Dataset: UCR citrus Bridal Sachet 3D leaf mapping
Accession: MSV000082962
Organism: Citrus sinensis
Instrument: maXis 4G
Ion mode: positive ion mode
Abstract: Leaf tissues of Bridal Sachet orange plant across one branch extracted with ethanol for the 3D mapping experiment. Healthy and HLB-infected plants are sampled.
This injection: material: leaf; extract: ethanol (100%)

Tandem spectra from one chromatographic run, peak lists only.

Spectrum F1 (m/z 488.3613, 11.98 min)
89.0556;0.15
119.0486;0.03
121.0632;0.12
133.0847;0.19
147.0765;0.04
149.0940;0.03
165.0919;0.17
166.0986;0.03
177.1089;0.05
209.1153;0.05
227.1242;0.04
233.1916;0.15
234.1924;0.04
277.2184;0.18
315.1841;0.03
359.2052;0.32
360.2151;0.05
373.0330;0.03
471.3345;1.00
472.3401;0.11
473.3307;0.05
488.3623;0.87

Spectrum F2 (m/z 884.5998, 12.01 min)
89.0564;0.21
117.0895;0.06
132.0730;0.05
133.0862;0.24
147.0807;0.12
149.0950;0.06
162.0899;0.05
177.1101;0.09
216.1058;0.06
221.1057;0.06
233.1841;0.06
234.1939;0.08
277.2196;0.28
278.2211;0.07
297.1747;0.05
585.3113;0.07
713.4433;0.12
714.4440;0.08
867.5651;0.13
882.4702;0.06
882.6175;0.08
884.5939;1.00

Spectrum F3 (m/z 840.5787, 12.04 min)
87.0418;0.08
89.0440;0.06
89.0584;0.13
131.0676;0.06
133.0849;0.17
147.0655;0.06
175.1002;0.05
204.1470;0.05
205.1253;0.07
215.1492;0.05
233.1891;0.34
277.2162;0.14
353.2165;0.07
376.1864;0.06
419.2241;0.05
669.4120;0.07
670.4290;0.05
714.4516;0.05
823.5622;0.05
824.5485;0.07
838.6122;0.05
840.5677;1.00

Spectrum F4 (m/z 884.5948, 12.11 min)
87.0385;0.07
89.0542;0.13
119.0778;0.07
133.0840;0.18
147.0821;0.06
185.0827;0.05
207.1377;0.06
216.9269;0.05
233.1896;0.14
265.1686;0.05
274.8883;0.04
277.2225;0.14
278.2181;0.04
303.2349;0.04
311.2873;0.06
499.9743;0.05
713.4495;0.26
714.3458;0.05
714.4521;0.13
757.4558;0.05
867.5677;0.07
884.5969;1.00

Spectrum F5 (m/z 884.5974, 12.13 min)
87.0401;0.04
89.0552;0.20
121.0625;0.06
133.0830;0.11
149.0926;0.05
165.0960;0.06
173.0960;0.04
175.0947;0.08
207.0113;0.06
233.1936;0.16
277.2276;0.12
320.8403;0.05
441.2800;0.06
647.6071;0.04
713.3489;0.04
713.4512;0.19
714.4482;0.17
843.5292;0.05
867.5833;0.14
868.5657;0.04
882.5851;0.05
884.5986;1.00

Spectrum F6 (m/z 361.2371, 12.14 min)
90.9726;0.04
250.1154;0.04
359.2183;0.04
361.2391;1.00

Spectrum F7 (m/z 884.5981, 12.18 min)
87.0384;0.12
89.0533;0.19
119.0513;0.06
133.0784;0.07
135.0769;0.06
149.0732;0.07
150.0820;0.07
165.0879;0.07
219.1260;0.07
233.1935;0.18
234.1963;0.07
277.2143;0.16
278.2130;0.13
317.1599;0.09
321.1050;0.06
713.4474;0.20
714.4426;0.12
715.4791;0.10
779.1346;0.13
807.5633;0.07
867.5656;0.12
884.5998;1.00

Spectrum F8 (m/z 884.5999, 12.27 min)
89.0565;0.21
113.1284;0.06
131.0672;0.08
132.0741;0.06
133.0829;0.18
135.0788;0.08
135.1156;0.07
205.1217;0.06
214.1185;0.06
232.1725;0.06
233.1884;0.16
277.2225;0.12
278.2256;0.09
287.1431;0.06
321.2330;0.06
595.3276;0.06
611.3676;0.08
706.2079;0.06
713.4510;0.21
714.4530;0.23
715.4482;0.12
884.5933;1.00

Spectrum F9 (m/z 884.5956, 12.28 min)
87.0416;0.09
89.0550;0.07
121.0609;0.07
133.0855;0.10
134.0978;0.06
147.0811;0.05
149.1340;0.05
164.0766;0.07
177.1114;0.07
201.0802;0.04
233.1927;0.21
277.2226;0.19
319.8816;0.05
375.2027;0.06
405.2545;0.05
713.4498;0.27
714.4428;0.10
757.4653;0.11
867.4825;0.05
868.5824;0.09
882.6144;0.06
884.5990;1.00

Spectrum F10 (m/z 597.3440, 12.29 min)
80.0505;0.04
90.9752;0.04
184.9030;0.05
251.1625;0.03
302.8616;0.04
319.1429;0.06
397.1659;0.02
526.9222;0.04
531.9706;0.02
543.4808;0.03
569.9131;0.03
594.2999;0.03
595.3474;0.34
597.3466;1.00

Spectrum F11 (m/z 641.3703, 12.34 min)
90.9729;0.03
107.9767;0.05
177.0902;0.03
184.8859;0.03
203.0675;0.03
248.8684;0.03
261.1571;0.02
284.8135;0.03
305.0863;0.04
329.0969;0.03
361.2298;0.03
373.0061;0.05
397.2481;0.03
507.4061;0.03
581.3815;0.03
583.3928;0.03
637.5333;0.03
638.4105;0.03
639.2842;0.04
639.3799;0.12
639.4911;0.02
641.3721;1.00

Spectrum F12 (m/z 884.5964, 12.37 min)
87.0416;0.20
89.0560;0.23
133.0837;0.22
133.1076;0.10
147.0800;0.10
162.0974;0.07
177.1175;0.12
233.1855;0.18
234.1951;0.17
259.2092;0.08
272.1640;0.10
277.2144;0.26
375.2025;0.08
399.8759;0.09
463.2565;0.12
477.2641;0.08
524.3082;0.08
713.4509;0.46
714.4550;0.31
715.4415;0.13
763.0668;0.09
884.6056;1.00

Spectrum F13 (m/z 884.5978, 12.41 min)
89.0531;0.12
93.0658;0.06
121.0633;0.16
133.0553;0.09
133.0820;0.35
147.0751;0.15
165.0876;0.09
177.1119;0.12
188.0632;0.08
233.1919;0.31
277.2198;0.18
324.8079;0.07
669.4139;0.12
711.4457;0.07
713.4517;0.38
714.4573;0.28
757.4636;0.07
790.4590;0.07
840.2751;0.07
867.5759;0.07
868.5851;0.08
884.5935;1.00

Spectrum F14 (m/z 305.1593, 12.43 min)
80.9459;0.12
253.9070;0.11
262.8357;0.07
280.8484;0.08
281.8280;0.14
287.1356;0.05
303.1440;0.09
305.1552;1.00

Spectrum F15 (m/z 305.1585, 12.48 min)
87.0769;0.06
123.0779;0.05
138.9051;0.05
167.9890;0.04
240.0254;0.04
305.1542;1.00

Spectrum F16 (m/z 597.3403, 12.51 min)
184.8889;0.03
199.1709;0.04
214.9948;0.02
311.1304;0.02
361.1487;0.04
403.2319;0.03
412.7568;0.03
457.7312;0.03
477.2267;0.04
483.2217;0.02
502.6743;0.03
513.6784;0.04
537.3560;0.03
554.9958;0.02
559.8851;0.03
565.3529;0.02
593.8708;0.03
594.3693;0.05
595.2509;0.05
595.3437;0.22
597.3452;1.00

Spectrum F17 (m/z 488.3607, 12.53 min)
89.0559;0.15
121.0630;0.17
133.0841;0.25
147.0801;0.07
163.1078;0.02
165.0917;0.11
177.1178;0.02
178.1201;0.02
209.1175;0.09
210.1201;0.02
221.1372;0.02
233.1900;0.16
234.1940;0.04
277.2163;0.16
278.2233;0.02
315.1808;0.02
359.2094;0.22
360.2108;0.03
471.3336;0.82
472.3355;0.17
473.3416;0.04
488.3624;1.00

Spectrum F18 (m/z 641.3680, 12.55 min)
184.8887;0.02
199.0927;0.02
237.0457;0.03
302.8574;0.02
311.9588;0.03
317.2091;0.02
329.9273;0.02
334.2172;0.03
389.2477;0.02
447.0271;0.02
476.7361;0.02
481.2685;0.02
570.3169;0.03
581.3677;0.02
587.3453;0.02
595.3378;0.02
597.3390;0.04
638.6053;0.02
639.3279;0.03
639.3885;0.18
639.6061;0.03
641.3710;1.00

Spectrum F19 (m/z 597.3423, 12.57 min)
126.0208;0.04
155.0300;0.04
197.0779;0.06
200.9478;0.04
251.9957;0.03
299.0456;0.03
315.2108;0.04
319.1367;0.03
324.9929;0.02
346.7869;0.03
353.8059;0.03
361.2565;0.02
362.7605;0.04
394.1058;0.04
400.1880;0.02
434.2088;0.05
456.2546;0.04
478.2906;0.04
533.2581;0.03
575.3860;0.03
595.3504;0.21
597.3458;1.00

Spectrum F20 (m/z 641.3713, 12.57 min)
117.0906;0.03
144.0738;0.03
154.9771;0.03
196.8647;0.03
217.9112;0.02
228.0969;0.03
229.1118;0.04
254.8849;0.03
256.1047;0.02
262.1407;0.03
265.9647;0.02
285.8163;0.02
302.8292;0.02
310.8568;0.03
336.9424;0.02
473.2922;0.03
482.2596;0.02
500.2844;0.04
638.4232;0.02
638.5447;0.03
639.3691;0.19
641.3717;1.00

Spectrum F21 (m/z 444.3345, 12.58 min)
89.0575;0.11
121.0633;0.14
133.0842;0.18
147.0782;0.04
165.0900;0.21
177.1125;0.05
209.1257;0.03
227.1309;0.03
233.1905;0.13
235.2014;0.03
277.2178;0.11
277.2545;0.02
278.2243;0.03
315.1809;0.55
316.1556;0.04
316.1878;0.12
321.2418;0.03
327.7902;0.02
427.3089;1.00
428.2691;0.03
428.3110;0.15
444.3353;0.55

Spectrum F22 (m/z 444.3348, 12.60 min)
89.0559;0.12
121.0632;0.23
133.0858;0.19
147.0747;0.03
149.0951;0.04
165.0912;0.24
166.0991;0.06
177.1144;0.10
188.0675;0.02
209.1155;0.04
233.1876;0.08
234.1922;0.04
277.2206;0.11
278.2277;0.03
315.1266;0.04
315.1838;0.58
316.1803;0.07
321.2054;0.03
427.3066;1.00
428.3130;0.29
429.3098;0.06
444.3356;0.66

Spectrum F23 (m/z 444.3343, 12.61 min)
89.0553;0.18
121.0656;0.16
133.0854;0.22
134.0845;0.03
149.0964;0.03
165.0897;0.13
166.0930;0.05
177.1123;0.04
207.1383;0.04
209.1197;0.08
221.1391;0.04
233.1885;0.22
277.1881;0.04
277.2186;0.23
278.2203;0.04
315.1843;0.58
316.1848;0.07
321.2487;0.04
427.3079;1.00
428.3141;0.15
429.3140;0.05
444.3354;0.74

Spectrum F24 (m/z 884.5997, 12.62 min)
81.0579;0.07
87.0412;0.09
89.0572;0.19
117.0663;0.08
121.0607;0.13
133.0860;0.25
164.1156;0.08
177.1163;0.12
189.1303;0.07
233.1901;0.21
271.1507;0.11
277.2164;0.37
464.2652;0.08
625.4042;0.09
712.4502;0.07
713.4440;0.41
714.4642;0.13
715.4605;0.09
716.4575;0.16
721.2986;0.08
839.0592;0.09
884.5975;1.00

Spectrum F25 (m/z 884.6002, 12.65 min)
87.0400;0.12
89.0550;0.16
120.1415;0.08
131.0691;0.08
133.0854;0.13
147.0776;0.07
175.0947;0.04
177.1111;0.07
209.1205;0.04
233.1886;0.25
271.1570;0.04
277.2202;0.11
522.3148;0.04
626.4140;0.04
643.4722;0.04
670.4337;0.05
713.4554;0.33
714.4523;0.15
715.4414;0.04
716.4828;0.05
867.5984;0.05
884.5994;1.00

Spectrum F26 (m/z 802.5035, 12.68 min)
87.0413;0.02
133.0865;0.02
147.0794;0.02
171.0637;0.07
215.0806;0.03
232.1050;0.02
243.1208;0.03
279.2130;0.02
287.1454;0.03
347.1741;0.03
435.2278;0.05
463.2436;0.05
479.2514;0.04
523.2684;0.03
551.2984;0.02
669.3943;0.02
669.4254;0.03
729.4027;0.02
798.5517;0.11
798.6047;0.03
799.5764;0.04
802.5035;1.00

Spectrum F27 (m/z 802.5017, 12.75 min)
89.0548;0.08
156.0756;0.04
215.0982;0.03
243.1232;0.04
271.1520;0.04
287.1594;0.03
311.2953;0.04
329.1444;0.03
331.1760;0.06
347.1613;0.05
375.1943;0.03
508.2836;0.03
523.2645;0.04
567.2995;0.06
669.4202;0.05
729.4063;0.06
781.5247;0.04
798.5540;0.12
798.6166;0.05
799.5400;0.08
800.5682;0.03
802.5062;1.00

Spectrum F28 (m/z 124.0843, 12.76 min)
83.0569;0.14
124.0836;1.00

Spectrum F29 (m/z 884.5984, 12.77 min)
87.0406;0.07
89.0561;0.09
121.0604;0.12
133.0855;0.13
149.0741;0.05
233.1898;0.17
243.1156;0.05
277.2226;0.15
278.2329;0.05
281.1863;0.05
435.2256;0.06
453.3308;0.05
541.3640;0.05
543.3780;0.05
570.7574;0.05
645.8785;0.07
713.4507;0.39
714.4550;0.21
715.4600;0.12
743.3000;0.08
882.6047;0.07
884.5964;1.00

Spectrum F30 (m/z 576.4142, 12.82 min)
89.0566;0.09
121.0627;0.05
133.0838;0.12
135.0792;0.01
147.0797;0.03
149.0948;0.01
150.0664;0.01
163.1103;0.01
165.0899;0.05
177.1119;0.05
209.1183;0.02
221.1389;0.01
233.1910;0.15
234.1964;0.02
259.2078;0.01
277.2174;0.12
278.2196;0.02
447.2612;0.05
559.3866;0.28
560.3893;0.05
561.4002;0.01
576.4150;1.00

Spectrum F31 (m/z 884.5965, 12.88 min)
89.0568;0.07
133.0865;0.05
147.0836;0.05
165.0866;0.03
184.8828;0.04
233.1923;0.07
259.2142;0.03
277.2181;0.05
296.9030;0.03
420.2318;0.03
603.4058;0.04
706.1531;0.03
713.4442;0.40
714.4498;0.12
715.4452;0.04
757.4789;0.03
801.5134;0.03
802.1544;0.03
867.4236;0.03
867.5404;0.07
867.5803;0.08
884.5980;1.00

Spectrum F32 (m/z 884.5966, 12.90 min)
87.0354;0.07
89.0562;0.13
133.0862;0.25
175.1032;0.09
209.1166;0.07
233.1896;0.17
277.2131;0.26
279.1532;0.07
347.1559;0.06
359.2099;0.06
375.1515;0.06
648.7664;0.07
655.3486;0.10
713.3987;0.08
713.4485;0.65
714.4514;0.25
715.4561;0.08
720.2859;0.06
757.4705;0.15
801.5093;0.07
867.5713;0.09
884.5962;1.00

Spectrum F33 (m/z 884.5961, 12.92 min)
89.0574;0.27
127.0330;0.14
133.0840;0.16
147.1051;0.08
171.0562;0.05
177.1111;0.06
195.9714;0.06
233.1888;0.14
259.1975;0.12
277.2133;0.14
278.2208;0.09
541.0298;0.07
581.3530;0.06
625.3956;0.07
669.4156;0.10
713.4469;0.77
714.4499;0.41
715.4454;0.07
867.5715;0.17
868.5641;0.08
869.5739;0.06
884.5969;1.00

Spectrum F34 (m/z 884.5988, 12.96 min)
89.0574;0.08
147.0795;0.16
165.0869;0.16
177.1111;0.11
227.1265;0.07
231.1834;0.09
233.1909;0.29
277.2202;0.23
278.2238;0.09
285.8247;0.07
436.2352;0.07
482.2177;0.08
581.3582;0.08
625.4539;0.08
626.3983;0.07
712.4178;0.10
713.4459;1.00
714.4510;0.42
715.4470;0.15
867.5591;0.16
867.6124;0.09
884.6040;0.82

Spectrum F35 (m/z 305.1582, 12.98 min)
91.0486;0.08
263.8311;0.11
303.1313;0.10
305.1572;1.00

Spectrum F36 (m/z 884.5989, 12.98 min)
87.0405;0.06
133.0842;0.27
147.0809;0.13
149.0977;0.06
150.1026;0.06
177.1100;0.08
189.1217;0.06
216.1012;0.08
233.1928;0.36
243.1262;0.06
255.1627;0.06
277.2198;0.15
551.3017;0.07
611.3470;0.07
667.4533;0.06
713.4487;1.00
714.4610;0.21
715.4551;0.07
757.4755;0.09
849.4543;0.06
869.5491;0.06
884.5987;0.71

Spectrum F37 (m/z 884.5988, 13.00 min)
87.0399;0.11
89.0541;0.06
113.0597;0.08
121.0589;0.07
133.0877;0.13
147.0792;0.18
147.1662;0.07
184.8936;0.05
209.1162;0.05
233.1937;0.16
279.2318;0.05
669.4171;0.11
713.3657;0.06
713.4466;0.40
714.4490;0.18
715.4560;0.10
715.4924;0.06
716.4534;0.06
758.4852;0.05
867.5803;0.07
868.5832;0.10
884.6022;1.00

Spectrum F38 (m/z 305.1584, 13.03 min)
138.9049;0.04
173.0978;0.06
209.1126;0.06
271.1198;0.05
285.1441;0.07
290.1319;0.05
303.1373;0.16
305.1560;1.00

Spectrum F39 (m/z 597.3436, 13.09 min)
133.0864;0.04
200.8586;0.02
215.9969;0.03
259.1211;0.02
273.0949;0.02
283.0966;0.03
291.0005;0.02
310.3066;0.06
311.3140;0.03
327.3424;0.03
328.3391;0.04
390.9279;0.03
407.9267;0.03
423.7310;0.03
491.2942;0.02
516.7919;0.05
540.9852;0.02
588.8821;0.02
594.6027;0.07
595.2369;0.02
595.3544;0.22
597.3445;1.00

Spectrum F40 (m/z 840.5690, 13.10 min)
89.0567;0.13
119.0878;0.07
121.0630;0.07
132.0671;0.06
133.0840;0.28
147.0827;0.06
149.0972;0.14
165.0892;0.06
177.1264;0.14
233.1897;0.22
277.2125;0.18
278.2037;0.07
315.1812;0.06
321.2467;0.08
359.2040;0.07
669.4224;0.59
670.4239;0.17
713.4350;0.28
725.8532;0.08
823.5303;0.08
836.5956;0.08
840.5751;1.00

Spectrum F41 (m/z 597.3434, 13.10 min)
171.0487;0.02
283.2639;0.03
300.1532;0.03
310.3035;0.05
311.3364;0.02
312.3113;0.03
347.1628;0.05
426.8039;0.02
427.1472;0.02
466.1753;0.03
486.4422;0.02
522.8172;0.02
537.3099;0.02
537.3416;0.02
537.3958;0.02
551.3234;0.03
593.6147;0.03
594.4503;0.02
594.5909;0.02
595.3486;0.14
595.4257;0.04
597.3445;1.00

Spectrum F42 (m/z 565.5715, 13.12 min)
148.0771;0.03
166.0921;0.05
188.1034;0.04
202.0767;0.03
221.1342;0.03
281.2957;0.16
282.2327;0.04
282.2781;0.97
283.2831;0.14
299.3016;0.25
301.3120;0.03
309.3324;0.08
310.2667;0.04
310.3110;1.00
311.3139;0.25
313.3220;0.04
327.3362;0.13
397.1063;0.04
465.3431;0.03
547.3314;0.09
556.3409;0.03
565.5718;0.91

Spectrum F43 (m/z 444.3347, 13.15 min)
89.0562;0.15
121.0617;0.22
122.0657;0.04
133.0826;0.20
147.0815;0.07
165.0918;0.17
166.0919;0.05
177.1105;0.05
209.1181;0.08
210.1222;0.04
233.1899;0.09
277.0493;0.03
277.2150;0.24
278.2202;0.11
315.1831;0.65
316.1831;0.11
337.1573;0.03
386.7448;0.03
427.3083;1.00
428.3097;0.14
429.3145;0.06
444.3371;0.61

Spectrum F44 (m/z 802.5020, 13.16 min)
89.0570;0.03
175.0511;0.02
230.1190;0.02
232.0846;0.02
243.1011;0.03
261.0888;0.02
269.2444;0.06
271.1611;0.02
277.0735;0.02
287.1454;0.08
452.2209;0.02
463.2349;0.02
479.2397;0.03
544.8306;0.02
567.3030;0.03
581.3624;0.03
669.4229;0.06
729.4160;0.02
798.5623;0.09
799.5660;0.06
800.6275;0.06
802.5042;1.00

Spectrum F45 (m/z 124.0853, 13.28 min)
122.9677;0.08
123.0868;0.05
123.9616;0.16
124.0848;1.00

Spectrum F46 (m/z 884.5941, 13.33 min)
87.0434;0.12
89.0573;0.25
121.0614;0.07
131.0675;0.06
133.0816;0.14
143.0822;0.07
163.1075;0.09
177.1152;0.17
214.1165;0.06
233.1890;0.43
277.2184;0.13
669.4191;0.06
688.1011;0.07
713.4462;1.00
713.5177;0.07
714.4568;0.30
714.5037;0.08
715.4419;0.09
715.4739;0.09
801.4882;0.06
868.5701;0.08
884.6040;0.92

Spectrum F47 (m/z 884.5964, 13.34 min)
89.0559;0.17
133.0843;0.11
171.0656;0.05
190.1324;0.05
199.0965;0.07
233.1912;0.25
259.2030;0.07
261.2100;0.07
277.2192;0.23
297.1580;0.05
347.1742;0.05
433.7500;0.05
435.2145;0.10
713.4462;1.00
714.4567;0.35
715.4656;0.08
757.4866;0.07
758.4897;0.06
801.4896;0.08
867.5613;0.12
868.5605;0.08
884.5989;0.83

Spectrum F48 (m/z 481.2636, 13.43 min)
87.0396;0.05
89.0561;0.06
101.0696;0.05
115.0351;0.05
130.1457;0.04
169.0717;0.05
184.8770;0.07
217.0607;0.04
226.9447;0.05
277.0079;0.05
287.1522;0.04
294.9489;0.04
354.0773;0.03
423.2385;0.04
437.2326;0.05
461.2797;0.09
462.3593;0.07
478.2836;0.76
478.7857;0.41
479.2158;0.07
479.2925;0.36
481.2657;1.00

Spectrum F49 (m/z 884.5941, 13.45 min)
89.0626;0.05
121.0655;0.07
133.0872;0.17
150.0600;0.07
177.1267;0.07
191.1032;0.05
233.1884;0.06
253.1402;0.06
257.1754;0.05
277.2190;0.13
278.2152;0.06
287.1501;0.08
435.2283;0.05
602.2905;0.05
625.4149;0.06
713.4437;0.91
714.4652;0.30
715.4618;0.19
715.7196;0.05
818.4548;0.06
867.5668;0.11
884.5923;1.00

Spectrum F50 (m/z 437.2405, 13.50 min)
184.8904;0.05
185.8870;0.07
200.8542;0.05
284.8247;0.05
287.1508;0.07
298.9829;0.05
434.2622;0.07
434.7653;0.13
435.1360;0.03
435.1949;0.04
435.2695;0.09
435.3290;0.06
437.2375;1.00

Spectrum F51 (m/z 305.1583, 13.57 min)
127.0783;0.08
212.2375;0.03
216.8958;0.04
303.1442;0.16
305.1593;1.00

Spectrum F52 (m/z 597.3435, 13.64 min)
105.8653;0.02
171.0639;0.02
243.0883;0.02
287.1495;0.01
296.9645;0.02
308.8857;0.01
310.3115;0.02
310.3345;0.02
319.1275;0.02
375.2533;0.02
431.2906;0.02
435.2181;0.02
470.8747;0.01
473.2668;0.01
477.7947;0.02
526.2971;0.01
537.3636;0.01
537.4005;0.02
538.3372;0.02
580.3555;0.02
595.3505;0.15
597.3447;1.00

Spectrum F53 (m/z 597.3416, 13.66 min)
82.9471;0.02
96.9236;0.03
107.9639;0.01
163.0005;0.02
164.9877;0.02
190.9018;0.04
190.9251;0.01
217.1614;0.02
265.1577;0.01
294.8984;0.02
294.9345;0.01
310.3156;0.02
333.8661;0.01
446.1735;0.01
508.6755;0.02
522.8210;0.02
525.2932;0.02
538.3234;0.02
539.3120;0.03
548.7782;0.02
595.3515;0.15
597.3457;1.00

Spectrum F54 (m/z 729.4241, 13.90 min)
133.0838;0.04
184.8904;0.04
188.0549;0.02
200.0993;0.03
255.9361;0.02
351.8469;0.03
391.1742;0.02
432.2856;0.02
479.2242;0.02
530.9368;0.02
531.1984;0.02
536.8177;0.02
548.9543;0.03
558.8759;0.04
563.0425;0.02
632.8717;0.03
669.4221;0.10
670.4246;0.07
711.4341;0.02
726.5931;0.04
727.4250;0.11
729.4258;1.00

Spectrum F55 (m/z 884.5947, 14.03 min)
87.0403;0.06
133.0842;0.14
177.1148;0.10
217.1216;0.10
233.1861;0.17
233.2097;0.09
235.1276;0.07
271.1603;0.07
277.0756;0.07
277.2190;0.26
278.2171;0.10
411.1628;0.06
428.8927;0.06
582.3690;0.10
669.4338;0.08
713.4454;0.38
714.4412;0.22
715.4520;0.09
757.4756;0.10
759.4905;0.06
867.5709;0.18
884.5908;1.00

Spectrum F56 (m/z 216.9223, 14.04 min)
80.9455;1.00
157.0975;0.50
173.9764;0.24
173.9950;0.48
215.0923;0.44

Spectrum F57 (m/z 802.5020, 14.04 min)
87.0352;0.02
188.0708;0.02
199.0957;0.04
215.0842;0.02
243.1226;0.02
271.1512;0.05
274.1411;0.02
331.1714;0.03
359.1992;0.02
375.2008;0.04
392.1972;0.02
403.2459;0.02
435.2181;0.02
523.2756;0.02
567.3240;0.02
669.4165;0.12
670.4288;0.02
696.4492;0.02
781.5126;0.02
798.5474;0.11
799.5623;0.02
802.5025;1.00

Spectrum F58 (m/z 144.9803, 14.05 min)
80.9367;0.03
121.9632;1.00
122.9642;0.01
123.9635;0.05
131.9597;0.21
133.9596;0.03
144.9806;0.48

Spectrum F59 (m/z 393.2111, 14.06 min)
90.9734;0.20
226.9479;0.07
272.9903;0.05
305.9692;0.06
391.1468;0.08
391.1862;0.09
393.2135;1.00

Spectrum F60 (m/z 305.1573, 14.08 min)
80.9420;0.04
167.0064;0.04
212.2394;0.04
243.9402;0.04
262.0995;0.05
303.1395;0.17
305.1574;1.00

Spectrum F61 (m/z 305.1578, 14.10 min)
80.9427;0.05
90.9682;0.09
128.9528;0.06
287.1413;0.04
303.1022;0.05
303.1424;0.21
305.1598;1.00

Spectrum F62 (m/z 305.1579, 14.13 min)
82.9356;0.05
212.2489;0.03
231.0804;0.04
303.1475;0.04
305.1583;1.00

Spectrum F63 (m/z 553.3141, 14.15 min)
185.0468;0.03
216.0043;0.03
216.9289;0.05
227.9600;0.05
275.0130;0.03
326.8778;0.04
334.9594;0.03
342.7976;0.03
375.1982;0.03
413.2807;0.04
420.2491;0.04
493.3140;0.03
494.3209;0.03
500.2872;0.03
509.9339;0.03
522.3032;0.07
550.3484;0.03
550.5948;0.05
550.6348;0.05
551.3234;0.27
551.6362;0.03
553.3177;1.00
